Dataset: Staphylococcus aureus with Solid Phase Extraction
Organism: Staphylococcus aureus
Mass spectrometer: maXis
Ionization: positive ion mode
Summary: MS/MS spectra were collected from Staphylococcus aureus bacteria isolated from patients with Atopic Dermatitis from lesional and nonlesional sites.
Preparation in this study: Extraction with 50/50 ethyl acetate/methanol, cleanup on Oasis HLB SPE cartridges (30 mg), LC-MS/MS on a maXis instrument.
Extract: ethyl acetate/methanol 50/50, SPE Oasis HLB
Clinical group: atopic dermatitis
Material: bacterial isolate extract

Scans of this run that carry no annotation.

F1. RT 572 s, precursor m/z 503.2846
99.040/0.71|165.091/0.78|198.093/0.50|251.120/0.93
301.294/0.14|353.159/0.43|389.342/0.67|404.233/0.53
414.155/0.46|447.249/0.58|457.194/0.67|457.264/0.36
467.258/0.57|480.845/1.00|501.348/0.59

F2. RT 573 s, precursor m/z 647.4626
117.090/0.22|179.102/0.18|183.209/0.18|189.153/0.04
229.039/0.12|233.158/0.12|346.700/0.04|405.237/0.11
441.232/0.10|441.305/0.09|518.739/0.09|537.529/0.20
552.553/0.07|601.426/0.14|621.420/0.04|645.466/0.15
647.455/1.00

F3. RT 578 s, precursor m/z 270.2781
191.056/0.05|195.134/0.05|211.146/0.03|213.111/0.04
214.221/0.03|254.248/0.02|270.279/1.00

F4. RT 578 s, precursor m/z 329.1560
99.080/0.13|235.896/0.13|270.270/0.19|310.108/0.04
329.156/1.00

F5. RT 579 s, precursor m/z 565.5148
95.082/0.31|109.100/0.39|281.301/0.24|282.040/0.28
282.265/0.30|283.273/0.21|299.315/0.21|309.338/0.30
310.263/0.24|310.304/0.83|311.308/0.55|316.975/0.23
370.098/0.29|399.203/0.30|501.976/0.32|517.261/0.10
563.325/0.26|563.372/0.62|565.519/1.00

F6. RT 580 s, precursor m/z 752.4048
191.145/0.05|303.106/0.06|387.198/0.06|471.142/0.06
473.136/0.06|565.507/0.09|571.246/0.06|579.531/0.07
580.532/0.07|632.424/0.06|653.302/0.06|693.347/0.34
694.350/0.20|695.277/0.05|695.342/0.15|696.382/0.07
709.303/0.12|709.383/1.00|710.383/0.54|711.379/0.70
712.375/0.31|713.389/0.06

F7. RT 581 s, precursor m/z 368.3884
202.068/0.46|219.099/1.00|270.277/0.79|283.839/0.46
325.320/0.81|329.040/0.62|366.138/0.54

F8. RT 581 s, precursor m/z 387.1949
107.971/0.50|183.103/0.32|287.103/0.57|315.076/0.46
322.308/0.13|327.090/0.24|341.201/0.32|351.226/0.48
370.259/0.39|385.256/1.00|385.327/0.27

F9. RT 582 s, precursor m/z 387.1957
96.922/0.26|241.187/0.21|305.074/0.17|341.185/0.19
364.981/0.15|385.175/0.17|385.258/0.21|387.196/1.00

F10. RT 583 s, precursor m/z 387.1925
221.042/0.27|233.144/0.20|341.205/0.18|344.246/0.16
385.245/0.32|387.197/1.00

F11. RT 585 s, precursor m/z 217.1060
80.951/0.15|107.968/0.19|117.959/0.15|189.974/0.12
201.056/0.10|217.104/1.00

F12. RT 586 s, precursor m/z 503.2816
107.966/0.11|226.148/0.13|251.119/0.06|259.235/0.05
279.160/0.13|416.240/0.09|417.062/0.09|435.908/0.10
457.274/0.27|458.268/0.10|459.305/0.17|462.964/0.11
467.877/0.09|501.322/0.09|503.289/1.00

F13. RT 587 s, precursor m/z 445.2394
266.970/0.11|327.157/0.20|337.063/0.04|357.091/0.07
399.252/0.08|400.246/0.18|443.252/0.09|443.293/0.12
443.331/0.28|445.239/1.00

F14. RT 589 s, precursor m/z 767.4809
184.955/0.06|198.971/0.45|216.985/0.13|234.005/0.06
247.017/0.05|257.119/0.05|267.072/0.06|287.204/0.05
291.165/0.04|360.322/0.05|405.112/0.05|423.318/0.05
451.208/0.06|451.241/0.06|476.242/0.06|504.302/0.05
525.229/0.06|551.502/0.05|581.538/0.06|599.147/0.06
672.703/0.05|767.483/1.00

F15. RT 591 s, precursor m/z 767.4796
121.067/0.04|157.083/0.06|176.996/0.06|198.971/0.44
199.055/0.03|200.973/0.04|216.981/0.05|257.022/0.03
287.189/0.03|305.049/0.05|315.213/0.03|383.171/0.04
389.261/0.03|441.191/0.04|451.211/0.06|475.248/0.04
497.223/0.05|517.870/0.03|579.520/0.03|694.472/0.03
765.454/0.04|767.482/1.00

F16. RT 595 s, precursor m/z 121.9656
100.951/0.01|103.953/0.04|121.965/1.00

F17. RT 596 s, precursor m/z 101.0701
100.965/0.07|101.051/0.14|101.071/1.00|101.100/0.13

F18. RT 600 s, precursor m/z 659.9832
123.111/0.08|232.915/0.11|250.944/0.14|253.140/0.13
278.275/0.09|291.967/0.17|349.986/0.16|394.149/0.09
420.997/0.21|425.854/0.08|461.210/0.17|514.834/0.14
534.832/0.06|554.772/0.14|595.965/0.19|627.382/0.15
659.992/1.00

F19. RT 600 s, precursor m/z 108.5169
79.016/0.99|86.003/1.00|93.055/0.53|99.942/0.19

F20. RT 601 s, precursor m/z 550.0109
95.014/0.16|113.963/0.33|115.961/1.00|117.957/0.38
119.958/0.16|131.973/0.21|133.967/0.26|134.975/0.18
209.941/0.16|248.901/0.19|298.012/0.18|300.925/0.21
369.004/0.21|411.390/0.17|413.942/0.18|433.940/0.36
454.920/0.17|526.985/0.15|527.017/0.16|527.484/0.25
528.993/0.15|545.961/0.19
